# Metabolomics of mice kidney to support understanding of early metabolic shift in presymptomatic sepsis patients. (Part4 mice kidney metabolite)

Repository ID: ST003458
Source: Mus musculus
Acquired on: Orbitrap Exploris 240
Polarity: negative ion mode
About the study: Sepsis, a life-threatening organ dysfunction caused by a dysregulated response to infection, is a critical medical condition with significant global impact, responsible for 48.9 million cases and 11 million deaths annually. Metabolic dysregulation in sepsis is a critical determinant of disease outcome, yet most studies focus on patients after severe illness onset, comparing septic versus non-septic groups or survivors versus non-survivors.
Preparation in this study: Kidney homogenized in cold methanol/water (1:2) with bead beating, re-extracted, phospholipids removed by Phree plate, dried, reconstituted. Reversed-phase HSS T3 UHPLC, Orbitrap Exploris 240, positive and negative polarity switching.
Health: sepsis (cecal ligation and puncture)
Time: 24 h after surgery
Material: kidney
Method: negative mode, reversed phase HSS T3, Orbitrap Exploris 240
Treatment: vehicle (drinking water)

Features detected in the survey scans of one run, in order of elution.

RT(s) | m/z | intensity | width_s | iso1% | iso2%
158 | 270.911 | 5.7e4 | 6 | - | -
159 | 157.872 | 1.2e5 | 11 | - | -
159 | 373.890 | 8.5e4 | 5 | - | -
159 | 102.934 | 7.4e4 | 20 | - | -
159 | 243.062 | 7.1e4 | 5 | - | -
159 | 322.940 | 6.5e4 | 6 | - | -
160 | 257.819 | 1.1e5 | 23 | - | -
160 | 304.145 | 6.6e4 | 5 | - | -
161 | 100.934 | 2.6e5 | 4 | - | -
163 | 102.949 | 2.4e5 | 5 | - | -
163 | 123.902 | 1.8e5 | 9 | - | -
164 | 275.918 | 1.0e5 | 10 | - | -
164 | 239.903 | 1.0e5 | 120 | - | -
164 | 403.105 | 7.4e4 | 5 | 16 | -
164 | 231.871 | 7.4e4 | 87 | - | -
164 | 158.908 | 6.4e4 | 10 | - | -
164 | 125.899 | 5.7e4 | 11 | - | -
166 | 293.885 | 1.3e5 | 12 | - | -
166 | 133.907 | 1.2e5 | 12 | - | -
166 | 265.890 | 1.1e5 | 11 | - | -
166 | 303.913 | 1.0e5 | 10 | - | -
166 | 230.843 | 5.9e4 | 12 | - | -
166 | 101.934 | 5.7e4 | 7 | - | -
167 | 223.902 | 1.4e5 | 11 | - | -
167 | 252.916 | 7.6e4 | 10 | - | -
167 | 242.887 | 6.0e4 | 11 | - | -
167 | 240.872 | 6.0e4 | 12 | - | -
168 | 102.949 | 2.4e5 | 4 | - | -
171 | 323.903 | 1.3e5 | 5 | 9 | 92
172 | 291.920 | 2.6e5 | 5 | - | -
172 | 310.932 | 2.3e5 | 5 | 9 | 36
172 | 285.931 | 1.7e5 | 5 | - | -
172 | 365.942 | 1.4e5 | 5 | 11 | 34
172 | 295.959 | 8.1e4 | 5 | - | -
172 | 375.971 | 6.8e4 | 5 | - | -
172 | 320.961 | 6.6e4 | 5 | - | -
172 | 253.965 | 6.4e4 | 7 | - | -
175 | 102.949 | 2.4e5 | 13 | - | -
175 | 102.934 | 7.4e4 | 6 | - | -
177 | 308.162 | 1.1e5 | 5 | 18 | -
178 | 123.902 | 1.5e5 | 3 | - | -
183 | 344.031 | 9.6e4 | 5 | - | -
185 | 332.031 | 3.0e5 | 5 | 13 | -
185 | 311.974 | 2.8e5 | 5 | 11 | 64
185 | 322.003 | 2.7e5 | 5 | 16 | 33
185 | 286.026 | 6.5e4 | 5 | - | -
185 | 275.997 | 5.7e4 | 5 | - | -
186 | 132.868 | 1.9e5 | 6 | - | -
186 | 134.865 | 1.4e5 | 7 | - | -
186 | 136.863 | 6.3e4 | 6 | - | -
186 | 102.949 | 2.8e5 | 10 | - | -
189 | 163.847 | 2.7e5 | 55 | - | -
189 | 283.856 | 9.7e4 | 55 | - | -
189 | 102.934 | 7.2e4 | 5 | - | -
190 | 317.937 | 1.3e5 | 5 | - | -
190 | 123.878 | 1.1e5 | 57 | - | -
190 | 165.844 | 9.5e4 | 43 | - | -
190 | 319.934 | 8.7e4 | 5 | - | -
194 | 293.885 | 1.4e5 | 55 | - | -
195 | 238.875 | 1.5e5 | 57 | - | -
195 | 102.934 | 7.8e4 | 8 | - | -
195 | 157.863 | 5.7e4 | 44 | - | -
196 | 102.949 | 2.6e5 | 7 | - | -
196 | 155.874 | 1.1e5 | 8 | - | -
198 | 123.902 | 1.7e5 | 19 | - | -
200 | 102.949 | 2.2e5 | 5 | - | -
200 | 145.881 | 6.7e4 | 44 | - | -
202 | 116.929 | 3.3e5 | 25 | - | -
202 | 161.850 | 2.7e5 | 55 | - | -
202 | 144.923 | 1.9e5 | 33 | - | -
202 | 173.926 | 1.8e5 | 41 | - | -
202 | 119.908 | 1.4e5 | 11 | - | -
202 | 85.947 | 1.4e5 | 12 | - | -
202 | 249.091 | 1.3e5 | 5 | 9 | -
202 | 228.846 | 1.1e5 | 69 | - | -
202 | 101.934 | 9.2e4 | 4 | - | -
202 | 115.921 | 7.2e4 | 4 | - | -
202 | 99.926 | 6.6e4 | 7 | - | -
202 | 134.895 | 6.5e4 | 5 | - | -
203 | 173.987 | 2.1e5 | 5 | - | -
205 | 189.871 | 1.6e5 | 56 | - | -
205 | 148.879 | 1.2e5 | 57 | - | -
206 | 102.949 | 2.7e5 | 5 | - | -
207 | 116.929 | 3.6e5 | 32 | - | -
207 | 187.874 | 2.1e5 | 56 | - | -
207 | 101.941 | 1.9e5 | 105 | - | -
207 | 123.902 | 1.8e5 | 9 | - | -
207 | 213.873 | 1.3e5 | 56 | - | -
207 | 143.884 | 9.8e4 | 56 | - | -
207 | 91.912 | 9.8e4 | 57 | - | -
207 | 102.934 | 7.8e4 | 10 | - | -
207 | 285.853 | 6.3e4 | 43 | - | -
208 | 153.913 | 1.9e5 | 57 | - | -
208 | 233.931 | 1.6e5 | 91 | - | -
208 | 223.902 | 1.5e5 | 57 | - | -
208 | 265.890 | 1.2e5 | 55 | - | -
208 | 252.916 | 9.0e4 | 54 | - | -
208 | 169.907 | 7.9e4 | 57 | - | -
208 | 226.900 | 7.5e4 | 56 | - | -
209 | 180.900 | 1.0e5 | 91 | - | -
210 | 244.130 | 2.4e5 | 5 | 13 | -
210 | 163.941 | 2.3e5 | 91 | - | -
210 | 236.930 | 1.1e5 | 89 | - | -
211 | 219.863 | 2.2e5 | 57 | - | -
211 | 248.904 | 1.1e5 | 57 | - | -
211 | 102.934 | 7.3e4 | 3 | - | -
212 | 122.894 | 5.8e4 | 76 | - | -
213 | 203.104 | 9.3e4 | 5 | - | -
213 | 297.958 | 7.8e4 | 4 | - | -
214 | 318.016 | 1.0e5 | 4 | 13 | -
214 | 307.987 | 8.7e4 | 4 | - | -
214 | 102.934 | 8.2e4 | 7 | - | -
215 | 133.907 | 1.3e5 | 45 | - | -
215 | 157.872 | 7.6e4 | 34 | - | -
215 | 242.887 | 6.6e4 | 53 | - | -
216 | 465.787 | 1.1e5 | 70 | - | -
216 | 336.859 | 1.1e5 | 60 | - | -
217 | 511.792 | 1.3e5 | 59 | 28 | -
219 | 275.919 | 1.1e5 | 55 | - | -
219 | 352.853 | 8.4e4 | 68 | - | -
219 | 210.879 | 7.8e4 | 55 | - | -
219 | 220.909 | 7.5e4 | 57 | - | -
221 | 134.047 | 7.2e4 | 6 | - | -
221 | 155.910 | 5.9e4 | 56 | - | -
222 | 307.856 | 1.4e5 | 70 | - | -
222 | 656.715 | 1.1e5 | 26 | 31 | -
222 | 494.790 | 5.7e4 | 70 | - | -
223 | 205.936 | 5.6e4 | 57 | - | -
224 | 303.913 | 1.1e5 | 56 | - | -
226 | 155.874 | 1.1e5 | 34 | - | -
226 | 102.934 | 8.1e4 | 26 | - | -
227 | 165.005 | 2.7e5 | 5 | - | -
227 | 179.936 | 1.7e5 | 90 | - | -
228 | 247.962 | 7.8e4 | 4 | - | -
228 | 237.931 | 6.4e4 | 15 | - | -
228 | 348.859 | 2.0e5 | 47 | - | -
229 | 102.949 | 3.1e5 | 19 | - | -
229 | 304.869 | 2.1e5 | 48 | - | -
229 | 213.918 | 8.3e4 | 8 | - | -
230 | 342.997 | 3.4e5 | 6 | 10 | -
230 | 596.881 | 1.4e5 | 6 | 35 | 12
230 | 389.002 | 1.4e5 | 6 | 16 | -
230 | 292.000 | 5.8e4 | 6 | - | -
230 | 264.981 | 3.8e5 | 6 | - | -
230 | 428.086 | 3.5e5 | 5 | 18 | -
230 | 491.194 | 3.2e5 | 3 | 24 | -
230 | 350.070 | 3.1e5 | 4 | 16 | 28
230 | 433.948 | 2.8e5 | 5 | 26 | 5
230 | 445.188 | 2.4e5 | 3 | 23 | -
230 | 220.991 | 2.2e5 | 5 | - | -
230 | 265.989 | 1.9e5 | 4 | 8 | 31
230 | 254.952 | 1.9e5 | 6 | - | -
230 | 358.103 | 1.8e5 | 4 | 15 | -
230 | 321.015 | 1.5e5 | 5 | 12 | -
230 | 284.025 | 1.5e5 | 5 | 13 | -
230 | 266.978 | 1.3e5 | 6 | - | -
230 | 273.014 | 1.2e5 | 5 | - | -
230 | 681.971 | 1.1e5 | 5 | 27 | -
230 | 332.968 | 1.1e5 | 7 | - | -
230 | 256.949 | 1.1e5 | 7 | - | -
230 | 287.987 | 1.0e5 | 6 | - | -
230 | 559.181 | 9.0e4 | 3 | 24 | -
230 | 306.080 | 8.4e4 | 4 | - | -
230 | 464.063 | 8.0e4 | 5 | - | -
230 | 387.943 | 7.7e4 | 5 | 26 | -
230 | 377.089 | 7.6e4 | 4 | - | -
230 | 377.151 | 6.7e4 | 3 | - | -
230 | 128.878 | 6.2e4 | 6 | - | -
230 | 146.931 | 5.7e4 | 17 | - | -
230 | 314.094 | 5.6e4 | 3 | - | -
231 | 474.092 | 4.0e5 | 5 | 19 | -
231 | 170.871 | 7.6e4 | 97 | - | -
231 | 421.948 | 7.4e4 | 5 | - | -
231 | 392.945 | 7.1e4 | 6 | - | -
231 | 255.961 | 6.9e4 | 4 | - | -
231 | 373.076 | 6.9e4 | 4 | - | -
231 | 222.992 | 6.8e4 | 6 | - | -
231 | 130.087 | 6.2e4 | 5 | - | -
231 | 292.926 | 5.8e4 | 7 | - | -
231 | 299.007 | 5.7e4 | 5 | - | -
232 | 143.935 | 1.5e5 | 90 | - | -
232 | 158.908 | 8.9e4 | 27 | - | -
232 | 290.929 | 7.2e4 | 7 | - | -
232 | 203.889 | 6.4e4 | 27 | - | -
232 | 136.863 | 5.8e4 | 11 | - | -
234 | 102.949 | 2.3e5 | 4 | - | -
235 | 226.900 | 7.4e4 | 8 | - | -
235 | 169.907 | 7.2e4 | 10 | - | -
236 | 219.845 | 1.4e5 | 10 | - | -
236 | 145.881 | 6.0e4 | 8 | - | -
237 | 129.936 | 3.6e5 | 7 | - | -
237 | 116.929 | 3.0e5 | 37 | - | -
237 | 161.850 | 2.2e5 | 8 | - | -
237 | 129.867 | 1.7e5 | 8 | - | -
237 | 238.875 | 1.5e5 | 8 | - | -
237 | 173.926 | 1.4e5 | 7 | - | -
237 | 144.923 | 1.3e5 | 7 | - | -
237 | 189.871 | 1.3e5 | 8 | - | -
237 | 85.947 | 1.2e5 | 7 | - | -
237 | 230.115 | 1.0e5 | 5 | - | -
